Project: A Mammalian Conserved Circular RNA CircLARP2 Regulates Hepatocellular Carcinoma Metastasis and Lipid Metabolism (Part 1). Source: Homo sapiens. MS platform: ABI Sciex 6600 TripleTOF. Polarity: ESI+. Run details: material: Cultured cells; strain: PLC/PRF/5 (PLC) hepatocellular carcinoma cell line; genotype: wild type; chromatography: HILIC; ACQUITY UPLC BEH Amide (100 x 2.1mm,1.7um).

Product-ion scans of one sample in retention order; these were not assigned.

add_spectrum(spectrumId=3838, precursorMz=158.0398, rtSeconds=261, Mz=[40.961,58.064,114.048], rel=[100,2,5])

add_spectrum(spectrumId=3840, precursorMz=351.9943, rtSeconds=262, Mz=[96.967,112.053,156.039,158.956], rel=[1,17,100,1])

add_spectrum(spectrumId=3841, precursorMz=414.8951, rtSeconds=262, Mz=[112.895,120.964,136.942,156.034,178.872,218.931,218.944,218.958,234.915,234.926], rel=[3,3,100,3,5,5,8,5,11,3])

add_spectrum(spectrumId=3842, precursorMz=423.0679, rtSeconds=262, Mz=[96.960,112.050,112.056,118.085,156.042,176.884,241.980,242.000,306.212], rel=[1,5,3,3,100,3,1,1,1])

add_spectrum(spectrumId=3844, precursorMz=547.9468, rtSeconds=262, Mz=[156.042,208.012,209.008,209.030,210.015,280.947,281.010,281.039,318.962,352.018,377.079,379.057,379.082,450.051], rel=[50,100,4,6,68,2,31,2,2,2,4,6,8,2])

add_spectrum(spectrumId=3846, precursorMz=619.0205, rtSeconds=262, Mz=[112.050,136.944,156.039,176.867,208.002,208.014,281.003,423.086,450.048,521.058], rel=[5,5,100,5,5,9,45,5,5,5])

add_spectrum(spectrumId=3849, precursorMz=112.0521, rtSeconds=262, Mz=[83.914], rel=[100])

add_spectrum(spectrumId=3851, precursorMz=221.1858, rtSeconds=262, Mz=[40.962,45.034,56.047,57.894,58.062,58.071,59.072,60.082,74.064,74.098,104.108,107.082,118.080], rel=[2,2,1,1,4,4,2,6,1,1,100,1,1])

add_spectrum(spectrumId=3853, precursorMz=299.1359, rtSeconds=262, Mz=[94.927,112.047,112.059,156.041,182.064], rel=[8,8,8,100,85])

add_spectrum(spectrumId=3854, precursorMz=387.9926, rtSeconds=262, Mz=[129.054,136.942,182.049,192.044,192.058,208.010], rel=[14,7,7,22,7,100])

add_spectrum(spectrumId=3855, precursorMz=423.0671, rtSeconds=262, Mz=[96.969,96.977,112.053,118.085,156.039,189.132,189.140], rel=[2,1,6,4,100,2,1])

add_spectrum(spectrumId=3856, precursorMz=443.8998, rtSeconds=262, Mz=[156.039,157.039,157.050,158.038,176.878,208.018,275.112], rel=[21,5,5,56,100,16,5])

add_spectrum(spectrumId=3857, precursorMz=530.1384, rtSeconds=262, Mz=[136.936,137.942,156.037,191.964,192.034,208.010,234.913,235.915,361.085], rel=[3,2,2,2,18,100,3,3,10])

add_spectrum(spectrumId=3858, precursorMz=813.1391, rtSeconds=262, Mz=[208.012,305.989,375.885,377.060,377.257,475.042,546.108,546.177,644.079,644.122,715.108,715.168], rel=[45,5,1,100,1,33,85,3,4,3,1,5])

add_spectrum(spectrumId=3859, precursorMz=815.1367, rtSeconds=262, Mz=[208.012,210.011,305.984,377.060,378.073,379.060,433.029,433.055,475.024,477.023,477.050,546.125,548.110,602.084], rel=[59,19,12,72,12,100,18,15,15,31,17,57,79,15])

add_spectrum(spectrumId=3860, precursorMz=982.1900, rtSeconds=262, Mz=[156.035,208.006,377.063,475.036,546.099,546.181,548.136,644.100,712.911,715.149,810.633,813.135,884.202,982.184], rel=[1,4,27,22,100,2,2,26,2,67,2,86,53,13])

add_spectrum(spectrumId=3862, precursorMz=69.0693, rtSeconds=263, Mz=[41.039], rel=[100])

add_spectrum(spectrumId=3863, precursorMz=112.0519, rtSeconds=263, Mz=[82.047], rel=[100])

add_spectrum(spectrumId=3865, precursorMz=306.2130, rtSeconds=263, Mz=[58.064,59.074,60.056,70.063,98.058,112.083,118.085,120.082,130.084,140.081,157.113,172.106,189.132,208.022], rel=[1,1,13,14,1,2,100,1,17,2,2,9,49,8])

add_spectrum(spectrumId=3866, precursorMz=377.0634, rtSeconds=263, Mz=[156.039,208.016], rel=[1,100])

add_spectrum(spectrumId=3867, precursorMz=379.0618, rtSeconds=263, Mz=[40.961,142.010,208.010,209.022,210.009,211.087,281.008], rel=[48,3,63,7,100,3,7])

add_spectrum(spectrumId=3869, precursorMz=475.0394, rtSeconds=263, Mz=[208.016], rel=[100])

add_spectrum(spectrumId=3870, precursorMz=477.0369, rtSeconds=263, Mz=[40.958,94.927,176.874,176.893,208.012,209.006,210.007,245.955,263.981,379.074,433.032], rel=[2,55,10,4,100,4,38,4,16,2,2])

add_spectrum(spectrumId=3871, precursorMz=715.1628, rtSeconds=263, Mz=[208.010,375.885,377.068,546.115], rel=[74,2,100,34])

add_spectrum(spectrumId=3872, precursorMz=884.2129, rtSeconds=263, Mz=[208.012,377.063,544.412,546.105,715.168], rel=[11,44,1,100,15])

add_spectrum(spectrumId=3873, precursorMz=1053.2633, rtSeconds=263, Mz=[156.028,176.878,208.008,208.020,377.057,377.093,546.059,546.112,712.885,715.168,881.426,884.206,884.365,888.989], rel=[1,3,4,3,7,3,1,59,1,50,1,100,1,1])

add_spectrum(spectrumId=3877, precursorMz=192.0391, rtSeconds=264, Mz=[87.099,103.019,120.081,121.086], rel=[100,100,100,100])

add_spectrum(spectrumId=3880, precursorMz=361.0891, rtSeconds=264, Mz=[94.929,98.969,118.086,140.063,153.017,156.041,170.051,189.128,192.042,208.014,230.066,301.136], rel=[12,12,23,12,12,23,23,12,64,100,23,12])

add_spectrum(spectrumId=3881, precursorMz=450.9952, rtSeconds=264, Mz=[112.901,208.016,242.000,281.003,281.930,282.003,282.024,298.028,302.134], rel=[12,100,3,1,1,3,1,1,1])

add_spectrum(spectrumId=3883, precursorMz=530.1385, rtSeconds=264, Mz=[132.104,156.039,158.027,176.878,192.038,208.012,208.050,361.090,377.041,377.076], rel=[2,3,2,2,18,100,1,13,2,2])
